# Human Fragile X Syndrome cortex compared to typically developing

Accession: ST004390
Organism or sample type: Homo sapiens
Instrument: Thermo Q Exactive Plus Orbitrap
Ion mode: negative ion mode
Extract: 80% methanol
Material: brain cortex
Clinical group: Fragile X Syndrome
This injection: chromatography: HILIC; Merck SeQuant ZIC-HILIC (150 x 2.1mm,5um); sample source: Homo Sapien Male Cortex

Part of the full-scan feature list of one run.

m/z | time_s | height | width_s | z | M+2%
167.979 | 216 | 4.2e4 | 17 | - | -
122.966 | 216 | 3.4e4 | 67 | - | -
772.935 | 216 | 3.2e4 | 22 | - | -
121.040 | 217 | 2.3e5 | 12 | - | -
709.688 | 217 | 3.6e4 | 26 | - | -
94.037 | 220 | 1.0e5 | 231 | - | -
255.089 | 222 | 1.4e5 | 31 | 1 | -
213.011 | 222 | 1.1e5 | 33 | 2 | -
87.044 | 223 | 2.6e5 | 6 | - | -
93.044 | 224 | 3.1e4 | 25 | - | -
114.055 | 226 | 2.8e5 | 4 | - | -
168.066 | 226 | 1.2e5 | 29 | - | -
178.025 | 226 | 2.9e4 | 29 | - | -
132.056 | 227 | 2.4e5 | 7 | - | -
90.008 | 227 | 1.9e5 | 33 | - | -
83.024 | 227 | 1.6e5 | 12 | - | -
148.051 | 227 | 9.2e4 | 7 | - | -
82.028 | 227 | 9.2e4 | 23 | - | -
147.066 | 227 | 8.0e4 | 9 | - | -
149.046 | 227 | 7.7e4 | 20 | - | -
136.050 | 227 | 7.2e4 | 7 | - | -
186.077 | 227 | 6.7e4 | 10 | - | -
82.040 | 227 | 5.4e4 | 9 | - | -
81.044 | 227 | 4.7e4 | 10 | - | -
124.050 | 227 | 4.5e4 | 7 | - | -
138.066 | 227 | 4.3e4 | 7 | - | -
184.061 | 227 | 3.8e4 | 51 | - | -
109.039 | 229 | 2.1e5 | 10 | - | -
145.051 | 229 | 1.7e5 | 9 | - | -
131.035 | 229 | 1.2e5 | 9 | - | -
120.056 | 229 | 1.2e5 | 9 | - | -
91.029 | 229 | 1.1e5 | 9 | - | -
118.040 | 229 | 1.1e5 | 9 | - | -
157.051 | 229 | 1.0e5 | 7 | - | -
105.045 | 229 | 8.8e4 | 9 | - | -
92.024 | 229 | 6.9e4 | 9 | - | -
150.066 | 229 | 6.7e4 | 13 | - | -
162.066 | 229 | 5.3e4 | 7 | - | -
187.061 | 229 | 4.8e4 | 7 | - | -
202.072 | 229 | 4.5e4 | 9 | - | -
